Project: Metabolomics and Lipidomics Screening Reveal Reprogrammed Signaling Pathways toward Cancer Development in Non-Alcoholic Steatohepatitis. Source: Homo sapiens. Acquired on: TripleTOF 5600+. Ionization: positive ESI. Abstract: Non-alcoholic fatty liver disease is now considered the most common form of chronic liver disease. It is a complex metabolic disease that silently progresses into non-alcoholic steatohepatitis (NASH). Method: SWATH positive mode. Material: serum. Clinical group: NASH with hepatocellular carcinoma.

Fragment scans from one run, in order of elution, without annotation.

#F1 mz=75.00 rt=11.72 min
ion 52.0313: 31; ion 53.0020: 209; ion 53.0395: 31; ion 55.0525: 11; ion 56.9658: 16
ion 58.0665: 33; ion 59.0500: 999; ion 60.0482: 68; ion 60.0826: 100; ion 61.0326: 113
ion 65.0405: 58; ion 67.9888: 24; ion 68.0529: 36; ion 69.0441: 125; ion 72.0432: 18
ion 72.0823: 49; ion 73.0592: 25

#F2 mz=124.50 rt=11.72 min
ion 53.0400: 42; ion 55.0536: 61; ion 56.0512: 40; ion 57.0606: 40; ion 58.0656: 564
ion 59.0500: 330; ion 59.0720: 126; ion 60.0440: 30; ion 61.0278: 150; ion 65.0392: 140
ion 66.0358: 31; ion 69.0353: 36; ion 69.0710: 56; ion 70.0664: 48; ion 72.0813: 281
ion 72.9367: 33; ion 73.0667: 197; ion 77.0393: 80; ion 78.0378: 34; ion 79.0547: 42
ion 81.0706: 104; ion 83.0504: 43; ion 91.0545: 73; ion 93.0589: 33; ion 102.0896: 29
ion 105.0739: 39; ion 107.0751: 84; ion 109.0135: 141; ion 114.0909: 62; ion 115.0622: 126
ion 116.0677: 31; ion 118.0867: 999; ion 119.0894: 48; ion 120.0800: 121; ion 121.0293: 121
ion 122.0952: 69

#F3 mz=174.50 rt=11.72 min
ion 59.0489: 174; ion 65.0394: 162; ion 69.0710: 122; ion 73.0648: 223; ion 84.9608: 197
ion 91.0542: 140; ion 96.9513: 373; ion 97.9673: 132; ion 107.0495: 172; ion 107.0813: 214
ion 114.9595: 999; ion 117.0603: 144; ion 118.0663: 144; ion 123.1193: 192; ion 133.0681: 177
ion 135.0471: 459; ion 135.1042: 256; ion 136.0756: 170; ion 137.0794: 186; ion 141.9643: 184
ion 142.9921: 941; ion 145.0784: 145; ion 147.0918: 122; ion 149.0225: 531; ion 150.0283: 164
ion 151.1134: 131; ion 152.1453: 164; ion 157.0814: 209; ion 159.0688: 126; ion 160.1000: 136
ion 162.1147: 332; ion 163.0394: 367; ion 163.1284: 220; ion 170.0938: 122; ion 171.0266: 192
ion 171.1444: 183

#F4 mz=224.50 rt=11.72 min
ion 73.0642: 135; ion 77.0376: 123; ion 79.0535: 125; ion 91.0522: 300; ion 93.0691: 175
ion 95.0838: 176; ion 111.1142: 124; ion 112.8963: 134; ion 117.0678: 137; ion 119.0843: 167
ion 121.0293: 163; ion 129.0666: 200; ion 133.1033: 177; ion 141.0001: 140; ion 145.0998: 261
ion 147.0778: 197; ion 149.0219: 761; ion 158.0250: 176; ion 159.0643: 512; ion 161.0983: 148
ion 165.0547: 302; ion 173.0806: 196; ion 177.0528: 289; ion 177.1306: 163; ion 201.0470: 127
ion 203.1432: 206; ion 205.1590: 999; ion 206.1612: 293; ion 207.1598: 228; ion 214.0869: 139
ion 217.1051: 153; ion 218.1257: 246; ion 219.1725: 193; ion 220.1797: 470; ion 221.1567: 262
ion 222.1138: 155

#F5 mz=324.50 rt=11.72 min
ion 85.0291: 212; ion 98.9846: 159; ion 112.8958: 255; ion 185.1134: 157; ion 211.0959: 121
ion 213.1043: 181; ion 227.1187: 506; ion 228.1171: 151; ion 229.0959: 335; ion 241.0995: 595
ion 253.1088: 138; ion 255.1150: 746; ion 269.1327: 503; ion 270.1227: 133; ion 273.1252: 227
ion 275.1019: 291; ion 283.1083: 469; ion 287.1035: 201; ion 287.1415: 394; ion 289.1238: 128
ion 293.2132: 134; ion 297.1254: 521; ion 298.1338: 154; ion 299.1427: 458; ion 301.1270: 390
ion 302.1474: 155; ion 302.2353: 726; ion 303.1239: 141; ion 303.2350: 122; ion 307.1320: 242
ion 311.1405: 143; ion 314.2407: 144; ion 315.1351: 999; ion 316.1385: 312; ion 319.1306: 135
ion 321.1324: 126

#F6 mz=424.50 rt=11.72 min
ion 112.8962: 47; ion 135.1152: 37; ion 149.0240: 34; ion 161.1306: 36; ion 171.1276: 33
ion 185.1273: 49; ion 201.1628: 33; ion 207.0322: 44; ion 215.1337: 44; ion 215.1781: 40
ion 221.0881: 40; ion 227.1800: 37; ion 243.2018: 58; ion 281.0505: 36; ion 295.1053: 39
ion 299.1226: 39; ion 321.2550: 142; ion 322.2640: 34; ion 339.2674: 193; ion 340.2747: 53
ion 341.0179: 64; ion 371.2343: 35; ion 401.1715: 40; ion 404.2972: 33; ion 405.1889: 53
ion 407.1958: 35; ion 410.1251: 62; ion 411.2197: 35; ion 414.3006: 999; ion 415.3036: 381
ion 416.2480: 44; ion 416.3049: 55; ion 417.1738: 63; ion 419.2210: 43; ion 419.3449: 33
ion 422.2654: 45

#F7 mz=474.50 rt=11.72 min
ion 147.0644: 241; ion 207.0303: 162; ion 221.0810: 239; ion 223.0731: 137; ion 281.0481: 141
ion 295.0987: 166; ion 341.0188: 881; ion 342.0162: 255; ion 343.0158: 180; ion 369.1167: 196
ion 370.1279: 142; ion 414.2990: 156; ion 415.2993: 239; ion 429.0847: 674; ion 430.0910: 398
ion 431.0919: 196; ion 432.0964: 137; ion 445.1190: 999; ion 446.1176: 420; ion 447.1165: 270
ion 449.1141: 151; ion 451.1986: 151; ion 452.2020: 151; ion 453.2119: 179; ion 454.2878: 587
ion 455.2973: 141; ion 457.2540: 136; ion 462.1587: 203; ion 464.1464: 132; ion 464.2177: 465
ion 465.2251: 132; ion 467.2478: 165; ion 468.2706: 110; ion 470.2640: 465; ion 471.1439: 149
ion 472.1377: 121

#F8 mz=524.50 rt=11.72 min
ion 147.0646: 145; ion 221.0829: 112; ion 227.1677: 98; ion 281.0486: 953; ion 282.0496: 281
ion 283.0500: 241; ion 299.0594: 141; ion 326.9676: 144; ion 341.0201: 130; ion 414.2987: 999
ion 415.0371: 298; ion 415.2984: 397; ion 416.0385: 105; ion 416.3036: 104; ion 432.3115: 239
ion 462.2713: 201; ion 499.2889: 100; ion 501.2042: 131; ion 501.2769: 146; ion 502.2576: 372
ion 503.1134: 385; ion 503.2473: 247; ion 504.2779: 178; ion 505.1072: 116; ion 505.2752: 116
ion 509.1768: 100; ion 509.2759: 106; ion 510.1670: 105; ion 514.2200: 154; ion 515.2784: 133
ion 516.2993: 165; ion 517.2511: 112; ion 519.1359: 375; ion 520.1570: 224; ion 520.3361: 122
ion 521.1844: 134

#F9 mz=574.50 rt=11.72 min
ion 133.0860: 248; ion 454.2904: 457; ion 470.2685: 720; ion 471.2830: 212; ion 528.1730: 212
ion 543.2755: 228; ion 551.2437: 272; ion 551.3161: 245; ion 551.4784: 315; ion 552.2957: 345
ion 553.2648: 709; ion 555.2646: 999; ion 556.2318: 259; ion 557.2549: 231; ion 557.3155: 231
ion 559.2864: 549; ion 561.3103: 304; ion 561.4862: 493; ion 563.2836: 318; ion 563.3469: 320
ion 564.2158: 260; ion 564.2900: 231; ion 564.3619: 219; ion 565.2326: 290; ion 566.1530: 232
ion 567.3033: 291; ion 568.2744: 249; ion 569.3007: 482; ion 570.2973: 439; ion 571.2323: 366
ion 571.3564: 440

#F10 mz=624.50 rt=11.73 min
ion 221.0852: 85; ion 281.0536: 131; ion 283.0494: 82; ion 295.1085: 79; ion 329.1499: 82
ion 345.1452: 79; ion 355.0716: 559; ion 355.2725: 111; ion 356.0784: 185; ion 357.0677: 152
ion 373.2805: 88; ion 414.2992: 650; ion 415.3062: 93; ion 448.3064: 82; ion 549.3099: 92
ion 601.1979: 112; ion 602.3669: 119; ion 603.3219: 151; ion 603.3709: 136; ion 605.3276: 217
ion 606.1942: 252; ion 606.3350: 120; ion 607.1901: 80; ion 607.2469: 141; ion 607.3322: 192
ion 608.3199: 157; ion 609.3273: 97; ion 610.1845: 999; ion 611.1902: 459; ion 611.2518: 101
ion 612.1885: 394; ion 613.1774: 197; ion 613.3248: 81; ion 614.1929: 129; ion 614.3614: 101
ion 621.3817: 98

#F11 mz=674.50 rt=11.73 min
ion 315.1032: 506; ion 317.1140: 355; ion 333.1455: 648; ion 341.0215: 294; ion 429.0946: 472
ion 430.0879: 219; ion 431.0904: 262; ion 461.1552: 639; ion 479.1631: 410; ion 480.1754: 277
ion 511.2014: 451; ion 529.2084: 747; ion 547.2170: 410; ion 587.2228: 433; ion 629.2249: 999
ion 647.2417: 311; ion 649.2480: 290; ion 651.2938: 331; ion 653.3341: 250; ion 654.3019: 289
ion 657.2162: 313; ion 657.3509: 333; ion 659.3712: 332; ion 661.2792: 282; ion 662.3214: 294
ion 662.4153: 229; ion 663.4037: 252; ion 665.2546: 683; ion 665.8632: 273; ion 666.2593: 272
ion 666.3519: 271; ion 667.3110: 538; ion 667.3583: 220; ion 668.3663: 368; ion 669.3726: 231
ion 671.3841: 295

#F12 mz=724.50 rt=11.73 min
ion 112.8910: 59; ion 245.0649: 91; ion 295.0408: 89; ion 311.0163: 151; ion 499.1249: 123
ion 515.1057: 301; ion 516.1132: 76; ion 517.1082: 237; ion 593.3298: 67; ion 687.2012: 76
ion 701.2659: 61; ion 703.2112: 65; ion 705.2365: 89; ion 706.2209: 73; ion 706.4104: 121
ion 707.3076: 106; ion 708.4290: 86; ion 709.3588: 89; ion 710.3879: 89; ion 711.3610: 298
ion 712.3669: 69; ion 713.3732: 106; ion 715.2567: 69; ion 717.4283: 69; ion 718.4598: 62
ion 719.2181: 57; ion 720.3806: 67; ion 721.2014: 999; ion 721.3148: 59; ion 721.3563: 57
ion 722.2097: 292; ion 724.5010: 66

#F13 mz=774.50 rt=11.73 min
ion 570.2363: 195; ion 748.9134: 144; ion 750.4372: 185; ion 751.2117: 146; ion 751.3272: 355
ion 751.4258: 153; ion 753.2382: 160; ion 753.3476: 202; ion 754.3530: 161; ion 754.4285: 177
ion 755.3890: 999; ion 755.9725: 170; ion 756.3924: 267; ion 757.3574: 162; ion 757.3991: 340
ion 758.2097: 195; ion 758.2922: 203; ion 758.3730: 162; ion 758.4310: 193; ion 759.2154: 284
ion 759.9054: 145; ion 760.2136: 163; ion 761.4601: 293; ion 762.2234: 268; ion 762.4459: 210
ion 763.3015: 155; ion 765.3090: 210; ion 766.1135: 210; ion 766.3580: 188; ion 767.3294: 259
ion 768.4937: 212; ion 770.1050: 147; ion 770.3322: 138

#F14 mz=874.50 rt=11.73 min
ion 274.0940: 642; ion 292.1024: 487; ion 343.2155: 538; ion 838.4484: 418; ion 851.6221: 336
ion 853.2275: 301; ion 853.6050: 443; ion 854.4723: 300; ion 855.0927: 390; ion 855.6037: 352
ion 856.3879: 372; ion 857.5781: 320; ion 858.7543: 317; ion 859.4068: 373; ion 860.4420: 446
ion 860.6033: 463; ion 861.0218: 425; ion 861.3536: 391; ion 862.4353: 550; ion 863.0802: 391
ion 863.3541: 565; ion 863.4786: 302; ion 864.1641: 353; ion 864.3598: 321; ion 866.5324: 999
ion 867.5204: 838; ion 867.7581: 425; ion 868.5215: 375; ion 868.7967: 319; ion 869.4951: 338
ion 870.4158: 411; ion 872.3694: 373

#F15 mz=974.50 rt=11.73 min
ion 204.0809: 307; ion 274.0891: 999; ion 953.5652: 488; ion 953.6487: 420; ion 953.7953: 344
ion 953.9406: 599; ion 954.0941: 432; ion 954.2291: 676; ion 954.3765: 421; ion 954.5086: 454
ion 956.4427: 421; ion 957.3662: 366; ion 957.8166: 388; ion 959.5144: 442; ion 959.6565: 411
ion 959.8036: 700; ion 959.9554: 489; ion 960.0846: 333; ion 960.3784: 400; ion 960.5333: 555
ion 963.2186: 334; ion 963.5020: 333; ion 965.0660: 377; ion 965.5217: 523; ion 965.6609: 467
ion 965.8050: 512; ion 965.9676: 467; ion 966.0980: 312; ion 966.2540: 534; ion 968.5192: 322
ion 971.2279: 355; ion 971.4767: 413; ion 971.6600: 402; ion 971.8333: 335; ion 971.9870: 334
ion 972.4883: 414

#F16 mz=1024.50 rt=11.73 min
ion 204.0863: 340; ion 274.0887: 760; ion 292.1000: 397; ion 343.2055: 999; ion 802.4720: 467
ion 990.4322: 414; ion 1001.0032: 382; ion 1001.9006: 312; ion 1003.0173: 628; ion 1006.0922: 315
ion 1006.4872: 420; ion 1007.7797: 332; ion 1008.6663: 313; ion 1010.5699: 418; ion 1010.7036: 438
ion 1011.8613: 453; ion 1012.2037: 314; ion 1012.9906: 333; ion 1013.0665: 317; ion 1015.0303: 599
ion 1015.4965: 916; ion 1016.5311: 492; ion 1017.5469: 668; ion 1018.4815: 353; ion 1019.5914: 563
ion 1019.8688: 899; ion 1022.4227: 736

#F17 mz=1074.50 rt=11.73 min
ion 204.0861: 265; ion 274.0899: 637; ion 292.1028: 339; ion 343.2076: 358; ion 1052.0527: 251
ion 1052.1876: 236; ion 1052.2834: 340; ion 1052.5229: 251; ion 1052.8165: 261; ion 1053.0397: 245
ion 1056.0320: 230; ion 1056.2905: 394; ion 1056.5443: 896; ion 1056.7736: 642; ion 1057.0493: 999
ion 1057.2939: 630; ion 1057.5508: 846; ion 1057.8068: 332; ion 1058.0526: 389; ion 1058.5594: 241
ion 1062.5604: 236; ion 1062.7946: 231; ion 1063.3169: 230; ion 1065.7939: 416; ion 1066.0183: 253
ion 1066.2666: 423; ion 1066.5349: 422; ion 1066.7926: 359; ion 1067.0408: 295; ion 1067.2928: 264
ion 1067.5323: 411; ion 1068.2721: 247; ion 1070.6982: 232; ion 1071.7737: 221; ion 1072.7473: 243
ion 1072.9150: 238

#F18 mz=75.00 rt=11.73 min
ion 51.0232: 74; ion 53.0008: 185; ion 53.0382: 144; ion 55.0546: 84; ion 57.0689: 56
ion 58.0647: 133; ion 59.0489: 999; ion 60.0465: 89; ion 60.0525: 29; ion 60.0815: 43
ion 61.0284: 111; ion 61.0409: 81; ion 65.0389: 60; ion 69.0449: 250; ion 70.0644: 150
ion 71.0656: 16; ion 72.0464: 32; ion 72.0826: 80; ion 73.0659: 97

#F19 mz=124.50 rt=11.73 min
ion 51.0242: 114; ion 55.0542: 65; ion 58.0659: 808; ion 59.0493: 596; ion 59.0737: 169
ion 61.0280: 102; ion 62.9282: 46; ion 65.0388: 254; ion 66.0432: 35; ion 69.0696: 79
ion 70.0681: 98; ion 71.0549: 49; ion 72.0807: 211; ion 73.0650: 268; ion 77.0408: 173
ion 79.0563: 45; ion 83.0859: 40; ion 84.0464: 40; ion 91.0562: 118; ion 92.0532: 126
ion 94.0383: 56; ion 98.0565: 100; ion 105.0502: 45; ion 105.0705: 45; ion 106.0716: 45
ion 107.0749: 181; ion 108.0815: 68; ion 109.0111: 69; ion 109.0772: 91; ion 114.0916: 86
ion 115.0552: 62; ion 118.0861: 999; ion 119.0853: 80; ion 121.0278: 256; ion 121.0830: 96
ion 122.0919: 129

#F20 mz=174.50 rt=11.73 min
ion 59.0489: 152; ion 67.0540: 150; ion 73.0639: 151; ion 77.0400: 137; ion 84.9579: 200
ion 93.0675: 170; ion 96.9513: 402; ion 105.0682: 195; ion 114.9610: 922; ion 119.0605: 162
ion 120.0821: 134; ion 121.0286: 149; ion 127.0831: 198; ion 130.0650: 263; ion 133.0627: 314
ion 135.0454: 418; ion 135.1003: 284; ion 141.9594: 203; ion 142.9929: 999; ion 147.1184: 262
ion 149.0225: 682; ion 149.0936: 214; ion 150.0318: 241; ion 152.1391: 167; ion 155.1059: 220
ion 156.0818: 135; ion 158.0958: 255; ion 159.0684: 179; ion 162.1104: 260; ion 163.0399: 173
ion 167.0827: 174; ion 169.1224: 141; ion 170.0963: 480; ion 171.0235: 437; ion 171.0969: 275
ion 171.1597: 159

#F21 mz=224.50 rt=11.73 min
ion 55.0536: 158; ion 57.0699: 129; ion 59.0506: 137; ion 67.0543: 170; ion 69.0697: 156
ion 73.0627: 194; ion 77.0375: 308; ion 79.0530: 238; ion 91.0537: 302; ion 93.0686: 243
ion 109.1017: 139; ion 117.0702: 177; ion 119.0872: 135; ion 121.0647: 158; ion 129.0685: 174
ion 131.0935: 244; ion 133.1013: 245; ion 141.0024: 141; ion 145.0990: 214; ion 149.0226: 769
ion 149.0951: 199; ion 155.0749: 179; ion 159.0658: 231; ion 165.0577: 388; ion 177.1277: 145
ion 203.0599: 183; ion 205.1588: 999; ion 206.1645: 350; ion 207.1706: 170; ion 210.1264: 128
ion 211.1357: 200; ion 217.1108: 197; ion 217.1730: 233; ion 219.1750: 227; ion 220.1806: 360
ion 222.1128: 140

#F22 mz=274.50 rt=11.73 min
ion 57.0696: 37; ion 112.8985: 17; ion 121.0296: 47; ion 131.0867: 21; ion 149.0237: 999
ion 150.0282: 147; ion 161.0974: 21; ion 163.1089: 26; ion 168.0442: 19; ion 179.0721: 17
ion 195.1029: 48; ion 197.1064: 16; ion 201.0480: 36; ion 203.1034: 36; ion 205.0880: 106
ion 207.1013: 28; ion 209.1146: 20; ion 221.1167: 34; ion 223.1296: 19; ion 237.1094: 33
ion 239.1485: 23; ion 251.2006: 17; ion 253.1264: 36; ion 255.0720: 29; ion 255.1713: 24
ion 257.1797: 19; ion 258.1131: 27; ion 259.1030: 25; ion 259.2121: 20; ion 261.0854: 17
ion 263.1118: 30; ion 265.1034: 17; ion 269.2088: 19; ion 269.2459: 19; ion 270.2831: 26
ion 271.2786: 25

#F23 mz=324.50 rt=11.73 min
ion 85.0277: 182; ion 112.8968: 103; ion 199.1745: 101; ion 210.0907: 132; ion 212.0947: 180
ion 213.1036: 126; ion 215.1173: 108; ion 227.1203: 478; ion 229.0974: 197; ion 240.0911: 128
ion 241.1010: 523; ion 253.1374: 118; ion 255.1146: 672; ion 256.1193: 146; ion 269.1299: 281
ion 272.1134: 122; ion 274.1122: 122; ion 275.1046: 126; ion 283.1129: 336; ion 287.1035: 114
ion 287.1406: 486; ion 288.1471: 177; ion 297.1256: 384; ion 299.1419: 237; ion 301.1170: 139
ion 301.1485: 203; ion 302.2335: 517; ion 303.2357: 166; ion 307.1237: 144; ion 312.2289: 111
ion 314.2370: 101; ion 315.1360: 999; ion 316.1433: 208; ion 317.1228: 147; ion 319.1289: 120
ion 321.1286: 117

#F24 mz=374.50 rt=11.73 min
ion 73.0461: 152; ion 112.8950: 238; ion 133.0876: 132; ion 149.0235: 887; ion 167.0339: 152
ion 191.1116: 130; ion 199.9308: 161; ion 266.9985: 360; ion 268.0105: 264; ion 281.0506: 151
ion 299.1380: 121; ion 327.1847: 164; ion 333.1797: 142; ion 336.2376: 172; ion 337.1098: 317
ion 340.1420: 188; ion 341.0993: 188; ion 351.2206: 257; ion 352.2421: 250; ion 353.0915: 259
ion 354.2401: 170; ion 355.0687: 999; ion 355.1165: 156; ion 355.2641: 162; ion 356.0749: 259
ion 357.0667: 163; ion 357.1499: 185; ion 362.2961: 283; ion 365.1656: 419; ion 367.1831: 504
ion 367.2753: 136; ion 368.1912: 211; ion 368.2436: 195; ion 371.1053: 568; ion 371.2289: 288
ion 372.1015: 213

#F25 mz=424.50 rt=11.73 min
ion 131.0827: 40; ion 133.0927: 44; ion 149.0194: 70; ion 158.0792: 35; ion 159.1134: 54
ion 161.1293: 39; ion 175.1485: 41; ion 185.1180: 39; ion 201.1667: 44; ion 207.0332: 36
ion 215.1755: 47; ion 221.0809: 75; ion 229.1508: 42; ion 295.1020: 68; ion 321.2573: 129
ion 322.2613: 40; ion 339.2682: 162; ion 340.2713: 65; ion 341.0196: 55; ion 358.2023: 37
ion 389.2492: 39; ion 403.2029: 66; ion 407.1680: 55; ion 407.2183: 44; ion 411.1190: 44
ion 412.2241: 35; ion 413.2857: 40; ion 414.2328: 77; ion 414.2985: 999; ion 415.1115: 47
ion 415.1933: 41; ion 415.2992: 388; ion 416.2519: 36; ion 417.2483: 40; ion 420.2288: 40
ion 422.2519: 34

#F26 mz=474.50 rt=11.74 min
ion 112.8915: 155; ion 147.0643: 311; ion 221.0813: 298; ion 295.1013: 139; ion 324.9870: 130
ion 341.0166: 899; ion 342.0146: 373; ion 343.0163: 175; ion 369.1191: 225; ion 371.1143: 150
ion 414.2997: 136; ion 415.3013: 187; ion 429.0891: 910; ion 430.0898: 277; ion 431.0860: 242
ion 432.0871: 138; ion 445.1214: 999; ion 446.1150: 342; ion 447.1195: 312; ion 450.2157: 141
ion 451.2032: 171; ion 453.2214: 130; ion 454.2904: 374; ion 455.1594: 160; ion 455.2994: 261
ion 459.1765: 352; ion 460.3130: 143; ion 462.1634: 137; ion 462.2712: 156; ion 464.2086: 408
ion 465.2137: 329; ion 467.1743: 174; ion 469.1886: 180; ion 470.2656: 505; ion 471.1941: 187
ion 472.3154: 163

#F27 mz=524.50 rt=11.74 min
ion 133.0847: 90; ion 147.0679: 102; ion 221.0813: 113; ion 281.0508: 999; ion 282.0488: 191
ion 283.0462: 145; ion 299.0583: 105; ion 309.2520: 130; ion 326.9686: 110; ion 339.2698: 129
ion 341.0192: 126; ion 371.2551: 90; ion 414.3000: 683; ion 415.0409: 160; ion 415.2991: 151
ion 432.3119: 183; ion 462.2678: 109; ion 468.3777: 92; ion 498.2969: 96; ion 499.2927: 100
ion 500.2316: 95; ion 501.1910: 144; ion 502.2502: 158; ion 503.1095: 355; ion 503.2493: 109
ion 504.1050: 267; ion 505.1023: 167; ion 506.1298: 105; ion 510.1833: 106; ion 515.2787: 203
ion 516.1662: 115; ion 516.2908: 275; ion 519.1416: 271; ion 521.1628: 320; ion 522.1853: 156
ion 522.2679: 107

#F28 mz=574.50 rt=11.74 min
ion 197.0829: 320; ion 221.0835: 338; ion 339.2799: 257; ion 373.2596: 268; ion 414.3037: 999
ion 449.3337: 594; ion 454.2927: 317; ion 470.2652: 970; ion 471.2677: 474; ion 540.2894: 363
ion 547.3184: 490; ion 551.2027: 308; ion 551.5144: 285; ion 553.2005: 309; ion 553.2935: 327
ion 555.2545: 700; ion 556.2739: 434; ion 557.3060: 352; ion 559.1487: 268; ion 559.3293: 578
ion 559.4650: 310; ion 560.2786: 534; ion 561.2952: 290; ion 562.2155: 579; ion 563.3331: 577
ion 564.3635: 331; ion 565.2458: 413; ion 566.3180: 249; ion 567.2553: 416; ion 569.2993: 459
ion 570.3037: 416; ion 571.2632: 750; ion 572.2760: 480

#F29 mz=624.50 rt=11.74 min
ion 221.0839: 140; ion 266.9975: 97; ion 281.0494: 160; ion 315.1490: 73; ion 355.0712: 396
ion 355.2630: 77; ion 356.0748: 225; ion 357.0699: 155; ion 373.2740: 76; ion 414.3049: 543
ion 415.0290: 87; ion 415.3111: 128; ion 416.2844: 97; ion 432.3092: 120; ion 585.3326: 80
ion 603.3052: 205; ion 604.3085: 73; ion 605.3443: 202; ion 606.2094: 117; ion 607.3066: 187
ion 608.2038: 88; ion 608.3604: 203; ion 609.3057: 98; ion 609.3745: 170; ion 610.1877: 999
ion 611.1783: 582; ion 611.3606: 89; ion 612.1912: 330; ion 612.3514: 73; ion 613.1891: 118
ion 613.3277: 178; ion 614.1934: 106; ion 617.4705: 85; ion 619.3220: 81; ion 620.2045: 106
ion 621.3269: 73

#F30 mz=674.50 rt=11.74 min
ion 190.0876: 308; ion 315.1028: 350; ion 333.1441: 747; ion 334.1473: 337; ion 341.0141: 329
ion 429.0799: 574; ion 461.1581: 999; ion 465.3020: 367; ion 479.1686: 592; ion 511.2003: 491
ion 529.2172: 880; ion 530.2110: 409; ion 547.2208: 741; ion 548.2214: 386; ion 585.2371: 383
ion 590.1418: 336; ion 611.2127: 325; ion 629.2280: 810; ion 630.2308: 364; ion 647.2419: 538
ion 651.2994: 671; ion 651.3663: 403; ion 655.3252: 469; ion 657.3514: 405; ion 660.3282: 442
ion 662.1652: 305; ion 663.3457: 407; ion 663.4038: 559; ion 665.2609: 748; ion 666.2639: 306
ion 666.3734: 525; ion 667.2486: 561; ion 667.3493: 475; ion 668.3164: 715; ion 669.3322: 339
ion 670.3160: 440

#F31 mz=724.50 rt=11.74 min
ion 187.1063: 67; ion 311.0172: 158; ion 499.1237: 72; ion 515.1055: 368; ion 517.1245: 239
ion 602.2557: 72; ion 700.4395: 103; ion 701.3647: 126; ion 703.4203: 104; ion 705.1377: 74
ion 705.2306: 112; ion 705.4417: 74; ion 706.2440: 255; ion 707.4154: 115; ion 709.3372: 74
ion 710.4546: 89; ion 711.3495: 231; ion 712.3633: 82; ion 713.3263: 78; ion 714.3492: 67
ion 715.3553: 97; ion 715.3904: 67; ion 716.2800: 104; ion 716.3989: 75; ion 716.8250: 90
ion 717.4343: 142; ion 718.2765: 86; ion 720.2740: 147; ion 721.2150: 999; ion 722.2170: 347
ion 724.4930: 90

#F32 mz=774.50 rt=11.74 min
ion 274.0900: 266; ion 743.3951: 138; ion 751.2103: 288; ion 751.3080: 350; ion 751.4120: 299
ion 751.5210: 189; ion 751.7487: 238; ion 753.3554: 248; ion 753.7966: 150; ion 754.0448: 218
ion 755.3809: 999; ion 756.1911: 160; ion 756.3904: 401; ion 757.3906: 592; ion 758.2275: 372
ion 758.2963: 220; ion 759.2292: 422; ion 759.4092: 140; ion 760.2033: 151; ion 760.4141: 180
ion 761.1985: 231; ion 761.2535: 150; ion 761.3321: 151; ion 761.3824: 130; ion 761.4464: 201
ion 762.4267: 260; ion 763.3961: 151; ion 764.1056: 232; ion 764.4035: 291; ion 767.3930: 200
ion 768.2914: 180; ion 768.4194: 131; ion 768.5554: 140; ion 769.3505: 424; ion 770.3991: 433
ion 771.4063: 161

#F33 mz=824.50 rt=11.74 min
ion 215.1386: 303; ion 343.2128: 999; ion 801.4037: 263; ion 803.3702: 243; ion 804.4141: 252
ion 805.0681: 271; ion 805.3132: 360; ion 805.4741: 252; ion 808.7426: 291; ion 809.9364: 245
ion 810.0709: 411; ion 810.1878: 362; ion 810.3177: 459; ion 810.4472: 429; ion 812.5048: 479
ion 815.1998: 315; ion 815.4351: 412; ion 815.5802: 315; ion 817.4142: 284; ion 818.2131: 275
ion 820.3372: 275; ion 820.5846: 255; ion 822.5113: 639

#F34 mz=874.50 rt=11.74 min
ion 274.0901: 999; ion 292.1054: 523; ion 343.2110: 436; ion 850.4549: 315; ion 850.7224: 460
ion 851.3791: 702; ion 851.4711: 480; ion 853.4464: 519; ion 853.8076: 353; ion 854.0232: 484
ion 854.6281: 335; ion 855.0932: 352; ion 855.4094: 465; ion 856.4452: 705; ion 857.4059: 391
ion 858.0121: 445; ion 858.3862: 500; ion 859.4631: 391; ion 860.2331: 521; ion 860.5515: 504
ion 860.6228: 333; ion 860.9557: 579; ion 861.1714: 372; ion 861.3538: 521; ion 862.2067: 317
ion 863.0390: 334; ion 863.3273: 408; ion 864.7814: 356; ion 865.1990: 410; ion 866.0192: 317
ion 866.5073: 675; ion 868.5206: 579; ion 868.5545: 411; ion 869.4778: 318; ion 871.3730: 470

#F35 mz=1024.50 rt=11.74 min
ion 204.0861: 289; ion 274.0936: 427; ion 292.0992: 283; ion 343.2110: 694; ion 366.1393: 213
ion 988.1937: 236; ion 1000.5604: 226; ion 1000.8328: 245; ion 1003.1478: 246; ion 1003.5533: 210
ion 1004.0048: 219; ion 1004.3167: 360; ion 1006.5059: 247; ion 1009.3453: 248; ion 1010.5607: 219
ion 1011.5240: 220; ion 1012.1534: 267; ion 1012.2515: 240; ion 1012.7224: 248; ion 1015.1836: 325
ion 1015.5084: 999; ion 1016.3741: 239; ion 1016.5698: 306; ion 1018.4783: 239; ion 1018.8935: 230
ion 1019.8391: 230; ion 1020.5142: 327; ion 1021.5280: 298; ion 1022.4965: 210

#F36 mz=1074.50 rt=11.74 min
ion 204.0863: 280; ion 274.0927: 774; ion 292.1028: 336; ion 343.2112: 260; ion 1052.0627: 266
ion 1052.1824: 212; ion 1052.3014: 310; ion 1052.4044: 221; ion 1052.5247: 360; ion 1053.0414: 222
ion 1053.5522: 226; ion 1056.0427: 242; ion 1056.2882: 439; ion 1056.5310: 457; ion 1056.7816: 982
ion 1057.0562: 999; ion 1057.2906: 737; ion 1057.5535: 683; ion 1057.8047: 547; ion 1058.0630: 270
ion 1062.0457: 374; ion 1062.3002: 257; ion 1065.7764: 302; ion 1066.0216: 288; ion 1066.2821: 386
ion 1066.5286: 560; ion 1066.7904: 302; ion 1067.0466: 228; ion 1067.2819: 303; ion 1067.5349: 312
ion 1069.5525: 234; ion 1071.7880: 228; ion 1072.5647: 243; ion 1072.9243: 213

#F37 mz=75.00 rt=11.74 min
ion 50.0159: 13; ion 53.0039: 227; ion 53.0382: 117; ion 54.0050: 62; ion 55.0609: 14
ion 56.0479: 21; ion 57.0678: 42; ion 58.0632: 58; ion 59.0490: 999; ion 60.0503: 46
ion 60.0828: 88; ion 61.0416: 110; ion 69.0469: 369; ion 70.0650: 95; ion 72.0440: 64
ion 72.0787: 16

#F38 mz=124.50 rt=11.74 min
ion 55.0534: 77; ion 58.0653: 261; ion 59.0486: 324; ion 59.0705: 118; ion 60.0488: 50
ion 65.0390: 87; ion 69.0682: 100; ion 72.0797: 129; ion 73.0641: 258; ion 77.0394: 53
ion 79.0560: 53; ion 81.0677: 94; ion 84.0418: 73; ion 84.9576: 74; ion 86.0604: 44
ion 91.0533: 57; ion 92.0442: 76; ion 93.0375: 81; ion 95.0836: 62; ion 100.0747: 64
ion 100.1099: 56; ion 106.0628: 87; ion 107.0900: 49; ion 108.0789: 138; ion 112.0724: 59
ion 114.0966: 60; ion 114.9569: 60; ion 115.0557: 52; ion 115.0878: 68; ion 118.0479: 90
ion 118.0861: 999; ion 119.0873: 140; ion 120.0835: 48; ion 121.0297: 164; ion 121.0636: 122
ion 122.0949: 115

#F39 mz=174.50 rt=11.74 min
ion 55.0526: 146; ion 67.0526: 115; ion 73.0641: 117; ion 77.0363: 199; ion 79.0547: 150
ion 84.9584: 287; ion 91.0519: 313; ion 93.0684: 181; ion 96.9500: 511; ion 97.9673: 127
ion 103.0506: 139; ion 105.0688: 263; ion 107.0491: 199; ion 107.0787: 175; ion 111.0800: 115
ion 112.8914: 112; ion 114.9598: 999; ion 117.0664: 168; ion 120.0789: 115; ion 121.0296: 116
ion 133.0643: 158; ion 135.0429: 309; ion 135.0977: 207; ion 142.9902: 880; ion 145.0958: 126
ion 149.0208: 394; ion 150.0785: 122; ion 151.1104: 140; ion 152.1466: 147; ion 156.0836: 125
ion 158.0923: 114; ion 163.0366: 316; ion 166.0784: 177; ion 170.0942: 167; ion 171.0239: 180
ion 171.1475: 125

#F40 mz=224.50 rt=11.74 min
ion 69.0696: 145; ion 73.0645: 158; ion 77.0371: 106; ion 81.0689: 109; ion 93.0677: 124
ion 111.1144: 136; ion 117.0713: 174; ion 121.0275: 110; ion 121.0980: 124; ion 125.0178: 125
ion 133.1006: 130; ion 135.1113: 117; ion 141.0025: 229; ion 145.1004: 208; ion 149.0234: 887
ion 150.0301: 146; ion 155.0751: 150; ion 158.0244: 187; ion 159.0659: 370; ion 160.0777: 161
ion 161.0942: 147; ion 165.0557: 232; ion 173.0798: 174; ion 177.0553: 123; ion 185.1218: 126
ion 188.0812: 176; ion 203.1484: 108; ion 205.1590: 999; ion 206.1593: 174; ion 207.1770: 168
ion 212.1000: 116; ion 217.1080: 142; ion 217.1561: 166; ion 219.1751: 261; ion 220.1818: 358
ion 221.1852: 220
